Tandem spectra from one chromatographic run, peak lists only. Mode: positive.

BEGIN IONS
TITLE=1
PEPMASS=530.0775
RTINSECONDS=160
120.0303 6
127.0330 24
155.0168 22
229.0597 100
230.0627 14
274.0422 4
284.0207 3
302.0246 12
376.0677 8
399.0385 5
530.0778 18
END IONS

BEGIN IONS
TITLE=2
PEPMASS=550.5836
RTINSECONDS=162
120.0345 4
127.0374 5
133.0097 6
136.0233 32
155.0223 20
183.0797 10
213.0063 10
217.0511 15
230.0263 100
231.0287 11
235.0550 18
245.0351 10
252.0390 5
263.0389 9
337.0958 13
360.0552 4
365.0797 20
366.0830 4
END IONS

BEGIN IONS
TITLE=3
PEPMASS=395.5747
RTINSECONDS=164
86.0667 22
116.0312 31
120.0395 65
130.0206 30
132.0340 32
136.0258 43
144.0311 35
145.0261 100
156.0265 34
157.0231 35
168.0221 34
183.0305 24
203.0125 65
217.0216 84
218.0238 27
229.0179 79
229.0751 59
394.0374 39
END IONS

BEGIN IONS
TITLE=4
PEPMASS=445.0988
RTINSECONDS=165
86.0677 8
120.0401 13
127.0449 10
136.0306 100
137.0332 11
155.0307 20
217.0624 29
229.0795 60
230.0822 8
235.0673 62
236.0692 9
245.0486 22
263.0536 20
286.0823 12
383.1045 56
384.1060 11
399.0723 32
400.0768 6
END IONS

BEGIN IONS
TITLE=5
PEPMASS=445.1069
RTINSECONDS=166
86.0689 7
120.0431 13
127.0467 11
136.0327 100
137.0362 8
155.0335 21
217.0658 30
229.0838 63
230.0873 8
235.0713 62
236.0737 9
245.0529 22
263.0575 18
286.0883 11
383.1106 68
384.1130 12
399.0797 36
400.0821 6
END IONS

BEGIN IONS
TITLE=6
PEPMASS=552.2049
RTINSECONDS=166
86.0688 19
98.0282 3
136.0315 2
183.0922 26
184.0937 4
211.0786 31
212.0814 5
229.0838 100
230.0422 11
230.0865 14
324.1283 31
325.1306 5
342.1346 12
343.1381 2
421.1490 2
439.1557 10
440.1591 3
552.2042 94
END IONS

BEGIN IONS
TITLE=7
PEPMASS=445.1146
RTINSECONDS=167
86.0704 6
119.0135 5
120.0443 11
127.0484 13
136.0354 100
137.0380 10
155.0352 20
217.0697 24
229.0878 58
235.0752 58
236.0773 7
245.0566 22
263.0620 19
286.0913 14
383.1169 62
384.1204 11
399.0849 30
400.0896 7
END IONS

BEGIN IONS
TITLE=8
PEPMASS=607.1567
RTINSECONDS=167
86.0709 6
116.0356 4
120.0451 4
136.0351 16
155.0356 13
183.0958 9
185.1107 9
213.0251 8
213.0965 9
217.0691 7
229.0867 4
230.0463 100
231.0485 8
245.0554 6
337.1255 6
365.1115 9
376.1144 4
594.1521 6
END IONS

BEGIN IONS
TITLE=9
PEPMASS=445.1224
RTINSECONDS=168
86.0722 6
120.0465 13
127.0509 12
136.0379 100
137.0397 7
155.0383 19
217.0744 26
229.0916 68
230.0943 7
235.0791 57
236.0839 8
245.0610 18
263.0656 22
286.0974 15
383.1244 62
384.1259 13
399.0927 31
400.0941 8
END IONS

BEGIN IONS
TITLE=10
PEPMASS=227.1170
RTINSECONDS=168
86.0736 61
87.0758 3
98.0681 1
112.0830 2
114.0607 15
115.0247 1
123.0119 1
141.0584 2
152.0728 2
154.1192 16
155.1208 5
170.0585 3
182.1060 8
183.0449 3
183.1035 2
199.1301 15
200.1329 3
227.1167 100
END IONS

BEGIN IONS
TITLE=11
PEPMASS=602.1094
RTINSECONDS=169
116.0397 59
120.0491 35
160.0084 11
167.0377 42
217.0775 100
218.0796 18
245.0660 65
246.0672 13
263.0721 17
329.0959 13
340.0457 78
341.0475 15
360.0986 98
361.1020 22
459.0875 59
460.0917 18
487.0775 38
488.0802 12
END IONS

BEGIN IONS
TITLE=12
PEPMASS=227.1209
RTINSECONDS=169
86.0750 31
87.0766 6
94.9151 1
98.0701 2
112.0820 1
113.0053 1
114.0605 6
116.0464 1
132.9961 1
154.1228 6
178.0566 1
182.1094 19
183.0265 1
183.0480 2
199.1346 12
211.0953 1
218.8993 1
227.1206 100
END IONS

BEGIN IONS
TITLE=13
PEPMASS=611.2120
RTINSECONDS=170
86.0765 13
120.0538 13
169.0950 17
171.1108 10
174.0271 84
197.0846 18
199.0995 22
217.0851 10
245.0589 96
246.0630 13
259.0978 34
287.0866 100
288.0891 16
296.1302 15
342.1051 11
344.1053 25
395.1790 12
583.1938 20
END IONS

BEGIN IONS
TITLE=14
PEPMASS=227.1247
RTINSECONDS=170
86.0765 39
87.0791 1
98.0730 2
114.0656 13
115.0709 1
126.0582 1
138.0803 1
143.0903 2
153.0335 1
154.1225 7
159.0308 1
181.0559 1
182.1118 21
183.0518 2
183.1176 2
199.1381 10
211.0517 2
227.1254 100
END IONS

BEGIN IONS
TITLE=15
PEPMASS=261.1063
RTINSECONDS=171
86.0781 19
103.0329 4
105.0474 3
113.0106 2
114.0686 8
119.0524 3
120.0553 100
121.0595 10
129.0445 3
132.0527 4
148.0480 2
170.0705 3
188.1035 16
189.1062 2
216.0956 11
233.1195 17
234.1221 6
261.1059 81
END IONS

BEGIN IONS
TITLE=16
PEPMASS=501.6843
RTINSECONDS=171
86.0777 42
120.0555 21
127.0597 10
136.0470 64
155.0490 23
183.1101 11
185.1266 63
213.1157 49
217.0895 27
229.1078 100
230.1085 9
245.0782 20
286.1184 18
376.1447 13
383.1498 55
384.1516 11
399.1219 21
473.1807 10
END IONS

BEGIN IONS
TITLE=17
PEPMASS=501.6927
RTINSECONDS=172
86.0791 24
116.0474 13
120.0569 20
127.0614 8
136.0496 45
155.0507 20
183.1159 6
185.1302 42
186.1301 6
213.1201 28
217.0936 25
229.1119 100
230.1123 12
245.0821 16
261.0717 10
286.1228 11
383.1573 41
399.1278 20
END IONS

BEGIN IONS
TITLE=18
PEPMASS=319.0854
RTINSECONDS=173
118.0205 6
132.0317 7
133.0142 2
135.0704 2
145.0250 4
160.0225 21
178.0302 92
179.0367 7
187.0303 6
205.0365 28
206.0216 25
207.0215 3
217.0361 4
237.0719 3
255.0774 4
273.0876 100
274.0938 15
319.0862 36
END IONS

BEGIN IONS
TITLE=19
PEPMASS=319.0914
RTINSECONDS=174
98.0419 3
118.0466 3
128.0854 7
132.0397 9
145.0292 4
160.0252 13
178.0323 76
179.0425 6
187.0333 6
205.0400 25
206.0263 32
207.0253 4
226.0903 4
255.0896 4
273.0920 100
274.0965 20
315.1360 3
319.0934 43
END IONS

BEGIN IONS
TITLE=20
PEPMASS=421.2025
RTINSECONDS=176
86.0870 2
116.0575 4
120.0689 4
135.0734 2
151.1075 71
152.1111 9
179.0979 12
180.1024 2
184.0562 4
205.0492 2
207.0919 100
208.0947 11
215.1174 99
216.1231 12
244.1173 3
419.1849 2
END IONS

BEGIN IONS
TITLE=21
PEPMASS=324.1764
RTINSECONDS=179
120.0739 10
121.0689 7
123.0860 3
136.0945 3
137.0643 12
138.0723 3
150.0690 13
151.0784 5
151.1147 23
152.0877 3
167.1091 6
178.0748 14
179.1095 49
180.1129 5
181.1214 3
207.1024 36
208.1021 4
324.1764 100
END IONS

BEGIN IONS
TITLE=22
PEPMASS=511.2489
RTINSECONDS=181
130.0630 27
131.0657 2
158.0568 2
227.1150 52
228.1186 7
229.1514 21
230.1555 3
255.1090 100
256.1129 15
283.1039 49
284.1092 7
380.1556 8
END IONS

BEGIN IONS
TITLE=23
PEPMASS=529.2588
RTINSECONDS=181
127.0828 2
130.0623 41
131.0666 3
134.0935 3
158.0575 4
227.1145 88
228.1163 9
229.1519 30
230.1572 6
255.1099 100
256.1128 15
283.1036 47
284.1077 11
380.1571 13
381.1555 5
END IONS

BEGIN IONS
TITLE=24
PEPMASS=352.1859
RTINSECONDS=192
84.0446 2
123.0542 9
137.1046 3
167.1183 3
179.1174 60
180.1188 4
207.1132 5
235.1073 100
236.1106 11
352.1867 54
END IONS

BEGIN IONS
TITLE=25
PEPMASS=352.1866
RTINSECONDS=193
96.0792 9
116.0664 3
123.0542 18
137.1012 6
140.0642 3
165.1422 4
179.1183 69
180.1175 6
193.1332 5
194.1295 3
207.1126 3
226.0300 3
235.1079 100
236.1095 19
238.1123 3
278.1776 3
304.0888 3
352.1864 48
END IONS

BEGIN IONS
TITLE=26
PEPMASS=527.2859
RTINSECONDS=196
131.0492 2
144.0791 3
145.0619 3
172.0752 13
185.0452 5
200.0697 100
201.0735 12
229.1536 27
230.1560 3
271.1434 29
272.1479 7
299.1378 49
300.1422 11
301.1522 2
END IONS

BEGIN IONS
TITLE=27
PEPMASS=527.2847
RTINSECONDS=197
86.0936 4
116.0683 4
145.0609 6
172.0770 7
185.0480 4
200.0704 100
201.0714 10
206.0546 6
229.1549 30
244.1287 5
262.1067 5
271.1443 24
272.1448 5
287.1490 4
299.1387 37
300.1459 5
303.1571 3
524.2960 4
END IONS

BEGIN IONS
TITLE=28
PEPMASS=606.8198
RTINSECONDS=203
120.0801 11
136.0755 48
154.1216 10
155.0810 13
183.1509 7
213.0865 10
217.1336 10
227.0991 9
230.1129 100
231.1171 14
245.1246 8
337.2232 19
344.1813 22
365.2178 22
366.2213 8
472.2400 7
583.3250 13
594.3206 11
END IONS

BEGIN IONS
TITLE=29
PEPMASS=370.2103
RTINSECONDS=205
86.0957 10
160.0502 11
178.0610 44
179.0614 4
183.1493 21
188.0481 8
206.0561 32
207.0589 3
211.1443 8
217.0738 4
229.1551 66
230.1571 10
242.1397 3
273.1349 100
274.1360 15
275.1381 3
301.1292 73
302.1332 13
END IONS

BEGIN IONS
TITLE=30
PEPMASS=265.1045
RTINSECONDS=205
96.0609 12
110.0608 8
112.1096 15
115.0747 11
120.0805 14
138.1217 8
151.0877 4
158.0612 4
166.0877 8
178.1055 10
193.7717 8
196.0931 7
213.9781 5
222.1333 7
249.1033 7
249.2674 8
263.1579 9
265.1052 100
END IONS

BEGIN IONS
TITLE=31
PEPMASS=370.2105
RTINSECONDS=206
86.0944 5
132.0555 4
132.1015 4
160.0501 10
178.0605 39
179.0632 5
183.1471 14
188.0447 5
206.0560 27
207.0555 2
211.1437 8
217.0692 2
229.1538 71
230.1564 9
273.1336 100
274.1375 14
301.1291 74
302.1338 12
END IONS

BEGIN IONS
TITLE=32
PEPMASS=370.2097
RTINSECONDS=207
86.0964 13
132.0993 4
178.0605 38
183.1493 16
188.0459 7
206.0557 23
211.1436 14
217.0702 5
225.1570 5
229.1531 72
230.1594 6
242.1427 6
269.1587 3
273.1349 100
274.1374 15
301.1292 67
302.1356 12
368.1722 3
END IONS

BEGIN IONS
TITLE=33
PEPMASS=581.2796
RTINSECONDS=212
86.0946 6
170.1146 4
183.1543 4
206.0779 4
211.1429 5
231.1487 4
245.1098 7
284.1258 4
297.1371 4
300.1017 4
387.6875 4
395.6974 10
397.1478 4
531.7466 12
532.2371 12
579.2941 4
579.3237 5
581.2780 100
END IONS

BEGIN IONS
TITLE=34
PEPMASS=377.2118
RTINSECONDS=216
85.0638 8
120.0788 91
121.0836 11
148.0767 27
149.0796 12
156.1402 9
166.0862 100
167.0903 10
174.0661 10
183.1473 13
184.1310 37
185.1377 8
192.0752 19
211.1454 12
229.1555 36
263.1375 9
287.1497 52
315.1425 54
END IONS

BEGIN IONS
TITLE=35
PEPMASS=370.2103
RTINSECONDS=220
132.0983 16
184.0956 39
188.0440 22
195.1117 50
205.0739 15
206.0513 15
212.0941 17
229.1540 43
230.1566 17
241.1183 17
251.1032 100
252.1037 29
273.1322 62
274.1392 29
280.0778 13
301.1334 33
302.1451 15
305.0516 13
END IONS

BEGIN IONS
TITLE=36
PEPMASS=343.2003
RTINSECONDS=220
95.0296 5
109.1149 5
120.0868 8
138.0517 6
148.0746 100
149.0839 8
184.1396 6
196.1284 8
212.1627 7
215.0741 6
222.1107 14
229.1548 11
232.0920 7
262.1103 6
287.8548 6
303.1225 8
319.0585 7
343.2053 52
END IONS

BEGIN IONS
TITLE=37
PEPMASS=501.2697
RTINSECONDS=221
91.0535 8
116.0695 5
118.0626 5
118.0863 5
127.0836 9
136.0741 100
137.0795 18
155.0809 10
184.1344 5
217.1351 8
229.1550 28
230.1590 7
245.1261 6
285.0541 4
286.1642 4
383.2281 44
384.2349 8
399.2036 15
END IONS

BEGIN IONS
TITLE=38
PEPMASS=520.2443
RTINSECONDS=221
136.0746 15
140.0061 13
167.1263 10
225.1387 11
249.1392 9
250.1711 10
251.1387 13
263.0795 15
289.0819 11
321.1341 9
322.1236 10
351.7131 14
390.1360 9
440.0285 11
463.7011 74
464.2060 34
499.1979 10
520.2457 100
END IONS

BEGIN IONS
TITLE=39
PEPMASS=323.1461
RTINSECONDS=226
84.9568 20
97.1012 11
126.0477 15
162.1271 10
176.1465 28
190.1210 9
192.0818 10
197.1319 10
204.0491 9
206.0298 13
210.0685 14
239.8009 13
250.1059 11
251.1275 11
269.0660 10
280.1889 30
299.1113 10
323.1502 100
END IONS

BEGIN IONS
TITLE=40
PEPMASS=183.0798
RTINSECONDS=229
84.0785 11
95.0141 11
97.0712 10
98.9870 17
105.0335 98
140.1107 9
154.1353 9
155.1171 16
156.0575 9
159.1203 14
159.9669 10
160.9724 9
164.0670 16
165.1044 16
167.0344 9
177.9806 11
180.0261 10
183.0773 100
END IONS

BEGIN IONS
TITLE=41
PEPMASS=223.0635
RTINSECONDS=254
97.9950 16
110.9778 32
115.0021 22
133.0099 15
137.0052 17
145.0998 25
146.9367 23
158.9716 19
163.0900 14
179.0528 29
183.1145 17
187.9659 23
195.1541 27
200.9646 31
201.9434 28
207.0273 34
209.0060 21
223.0602 100
END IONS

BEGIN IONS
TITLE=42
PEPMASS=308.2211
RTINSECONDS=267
125.0699 8
136.0669 11
139.0044 8
160.9199 9
173.0958 10
173.9718 10
181.0561 9
212.0437 9
218.8688 11
219.0316 14
228.1253 9
271.0999 9
278.1089 5
278.2288 9
281.1001 9
283.1138 8
306.1505 12
308.2247 100
END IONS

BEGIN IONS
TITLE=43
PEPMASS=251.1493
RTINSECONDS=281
82.0481 30
82.9450 15
107.0475 17
108.0406 20
110.0691 100
116.9829 16
133.0727 23
148.0900 14
149.1110 21
155.0404 18
170.1064 14
178.1351 14
185.1291 17
193.1205 14
195.0297 17
223.1549 39
230.0863 17
232.1064 14
END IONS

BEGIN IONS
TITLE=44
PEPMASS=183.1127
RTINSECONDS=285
85.0169 36
86.0975 25
102.9467 25
111.1185 19
114.0933 25
116.9711 36
127.0516 19
127.1213 25
138.0564 34
140.0818 29
141.0719 19
141.0867 28
153.9545 26
156.0579 27
159.0733 21
159.9834 20
164.0703 25
183.1159 100
END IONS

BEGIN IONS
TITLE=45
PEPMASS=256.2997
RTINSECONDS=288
84.0816 10
85.1010 14
99.0791 12
103.0752 6
123.0443 8
124.0289 7
131.1042 11
135.1167 6
166.9811 8
171.0048 8
196.1100 14
198.1047 12
207.0377 9
210.1088 7
214.1486 15
229.1288 8
234.1108 8
256.2988 100
END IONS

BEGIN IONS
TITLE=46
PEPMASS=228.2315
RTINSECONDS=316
86.0970 8
87.1002 7
99.0963 5
102.0896 5
114.9816 7
128.9464 6
144.1308 4
154.1595 8
167.1745 7
181.0972 12
181.1207 5
186.9498 6
199.1741 7
204.0253 6
211.1069 6
212.1588 6
226.0867 4
228.2328 100
END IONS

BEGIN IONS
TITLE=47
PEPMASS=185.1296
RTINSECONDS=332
83.0495 17
105.0436 17
110.0305 22
112.1089 34
114.0906 18
114.9664 14
115.9654 13
117.0726 17
119.9649 13
130.9969 17
140.0041 21
146.0434 16
154.0193 14
161.0669 35
171.0412 17
173.0761 27
180.0200 20
185.1305 100
END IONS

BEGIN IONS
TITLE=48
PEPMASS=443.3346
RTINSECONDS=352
95.9491 2
110.0744 4
192.8458 3
204.8130 4
229.1509 2
237.8543 3
251.1435 3
262.1393 3
270.1461 2
277.8089 5
298.9482 3
358.7093 3
360.3224 3
403.2000 2
435.2608 4
440.6771 3
441.0921 3
443.3343 100
END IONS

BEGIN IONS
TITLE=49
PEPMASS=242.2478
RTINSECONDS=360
84.0441 8
96.0772 7
98.0582 11
120.0775 25
120.9786 8
125.0938 6
149.0095 6
153.0617 11
154.0856 12
174.8884 8
183.1523 9
194.0837 11
195.1022 8
215.9300 9
225.1600 4
226.1847 10
242.2447 100
END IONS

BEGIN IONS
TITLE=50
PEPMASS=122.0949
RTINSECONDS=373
80.9927 5
93.9568 12
97.0281 10
105.0683 100
122.0987 33
END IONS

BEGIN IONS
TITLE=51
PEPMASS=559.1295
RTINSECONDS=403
75.0438 4
145.0068 6
197.1382 5
223.0622 5
224.0512 5
225.0367 11
225.0533 11
227.0332 8
285.0199 6
287.0100 8
301.0664 8
305.0229 5
357.0658 10
371.0761 7
373.1071 9
374.3819 5
516.1979 5
559.1302 100
END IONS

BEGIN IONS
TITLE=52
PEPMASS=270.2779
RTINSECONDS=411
98.0579 10
123.1148 5
129.1038 9
137.0552 6
137.0779 6
270.2792 100
END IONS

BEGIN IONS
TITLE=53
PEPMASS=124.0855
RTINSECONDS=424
79.0530 4
84.0525 10
106.0748 14
107.0585 7
124.0858 100
END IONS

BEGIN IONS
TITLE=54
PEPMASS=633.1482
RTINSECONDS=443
166.0745 4
193.0112 4
207.0287 3
215.1362 4
219.1116 6
223.0627 9
225.0227 4
225.0534 9
227.0161 7
227.0487 6
261.1640 4
287.0048 4
300.0578 5
355.0787 5
357.0722 5
373.1011 6
624.7788 4
633.1465 100
END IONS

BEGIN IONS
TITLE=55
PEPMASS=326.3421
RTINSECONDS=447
84.0762 8
102.0928 8
112.1240 7
147.0766 10
174.0829 8
185.0367 9
187.1575 6
220.8663 7
256.2729 8
261.8966 12
263.8833 7
279.9059 8
281.9030 11
285.2834 14
286.2956 9
303.3203 7
324.3231 7
326.3406 100
END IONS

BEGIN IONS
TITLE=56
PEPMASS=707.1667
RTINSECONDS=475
209.0096 4
223.0641 12
224.0717 5
225.0400 7
285.0114 9
297.0800 6
298.0860 6
299.0645 11
355.0808 5
355.2745 4
357.0635 10
371.1032 10
373.0928 8
374.0970 4
375.0928 6
429.0812 4
431.0914 5
707.1664 100
END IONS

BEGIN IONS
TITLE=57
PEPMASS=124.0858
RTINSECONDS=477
123.0903 7
123.9566 4
124.0375 11
124.0854 100
END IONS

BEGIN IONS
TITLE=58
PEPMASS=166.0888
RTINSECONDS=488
95.0593 10
115.9669 7
120.0813 100
124.0854 12
125.0762 19
126.0513 9
131.0473 9
134.0946 14
136.1051 12
143.9718 10
147.0853 4
149.1019 17
150.0578 7
166.0917 48
END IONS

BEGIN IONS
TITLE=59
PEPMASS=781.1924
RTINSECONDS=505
167.0574 5
223.0612 9
225.0419 7
226.0441 7
297.0845 6
299.0634 15
300.0642 7
301.0598 6
355.0705 8
356.0695 5
357.0661 8
371.1042 13
372.1031 16
373.1006 11
430.0894 6
445.1234 8
446.1234 6
781.1898 100
END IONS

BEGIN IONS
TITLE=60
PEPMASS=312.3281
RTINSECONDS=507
84.0834 95
97.1006 49
108.0458 100
131.0008 59
144.1366 76
156.0745 35
157.0836 92
170.9647 46
226.2535 35
238.2474 41
277.8736 46
282.1360 68
294.1154 38
295.8122 41
309.7931 51
310.2833 38
310.3183 76
END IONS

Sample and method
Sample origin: Escherichia coli
Mass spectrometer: maXis 4G
Sample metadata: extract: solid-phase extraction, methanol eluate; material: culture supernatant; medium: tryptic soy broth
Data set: AMG Bloom Attack
